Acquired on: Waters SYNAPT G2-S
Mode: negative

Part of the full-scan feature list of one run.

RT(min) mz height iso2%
8.80 343.243 1.0e3 -
8.80 297.240 9.7e2 -
8.80 307.154 6.6e2 -
8.80 157.930 2.9e2 -
8.80 157.010 1.5e2 -
8.87 114.934 6.3e2 -
8.87 290.855 2.7e2 -
8.87 306.823 2.5e2 -
8.93 192.928 6.3e2 -
9.01 333.131 1.1e3 -
9.01 510.782 1.7e2 -
9.01 344.861 1.6e2 -
9.07 328.899 5.7e2 -
9.07 183.011 4.7e2 -
9.07 321.207 3.5e2 -
9.13 134.060 3.6e2 -
9.13 294.828 3.3e2 -
9.13 696.761 2.9e2 -
9.13 421.222 2.3e2 -
9.13 104.929 1.7e2 -
9.21 309.170 6.4e2 -
9.21 260.914 4.6e2 -
9.21 309.149 4.3e2 -
9.26 102.949 6.5e2 -
9.26 100.925 2.8e2 -
9.26 377.154 2.4e2 -
9.26 184.916 2.0e2 -
9.34 396.885 5.4e2 -
9.34 180.899 3.8e2 -
9.34 353.195 3.7e2 -
9.34 121.029 2.6e2 -
9.34 306.831 2.5e2 -
9.34 318.869 2.4e2 -
9.34 240.906 2.2e2 -
9.40 146.938 7.1e2 -
9.40 258.913 6.3e2 -
9.40 358.843 5.3e2 -
9.40 394.885 5.0e2 -
9.40 187.940 4.6e2 -
9.40 365.135 3.3e2 -
9.40 398.881 2.8e2 -
9.48 190.927 1.2e3 -
9.48 688.819 5.7e2 -
9.48 274.882 5.0e2 -
9.48 426.827 4.3e2 -
9.48 510.788 3.7e2 -
9.48 216.852 3.4e2 -
9.48 730.708 3.2e2 -
9.48 494.815 3.1e2 -
9.48 344.872 2.9e2 -
9.48 209.078 2.6e2 -
9.48 222.839 2.6e2 -
9.48 632.789 2.2e2 -
9.48 526.847 1.9e2 -
9.54 238.834 6.4e2 -
9.54 231.929 4.8e2 -
9.54 377.266 4.6e2 -
9.54 632.717 4.5e2 -
9.54 562.799 3.9e2 -
9.54 374.812 3.6e2 -
9.54 442.800 3.5e2 -
9.54 846.620 3.4e2 -
9.54 458.772 3.0e2 -
9.54 812.677 2.5e2 -
9.54 784.729 2.5e2 -
9.54 802.677 2.4e2 -
9.60 326.899 7.1e2 -
9.60 431.185 5.9e2 -
9.60 410.858 5.5e2 -
9.60 412.858 5.0e2 -
9.60 694.764 4.0e2 -
9.60 746.682 3.7e2 -
9.60 272.876 3.5e2 -
9.60 181.070 3.0e2 -
9.60 191.018 2.9e2 -
9.60 414.854 2.7e2 -
9.60 366.862 2.6e2 -
9.60 182.897 2.2e2 -
9.60 246.036 2.1e2 -
9.68 778.723 6.1e2 -
9.68 644.745 4.8e2 -
9.68 142.928 4.5e2 -
9.68 477.186 4.1e2 -
9.68 312.832 3.9e2 -
9.68 702.701 3.8e2 -
9.68 714.745 2.7e2 -
9.68 778.630 2.6e2 -
9.74 342.871 5.9e2 -
9.74 129.934 5.1e2 -
9.74 604.858 4.0e2 -
9.74 458.860 4.0e2 -
9.74 280.893 3.5e2 -
9.74 646.759 3.0e2 -
9.82 367.260 1.1e3 -
9.82 101.933 8.4e2 -
9.82 228.883 4.8e2 -
9.82 800.642 4.2e2 -
9.82 760.646 3.7e2 -
9.82 770.693 3.5e2 -
9.82 798.691 3.4e2 -
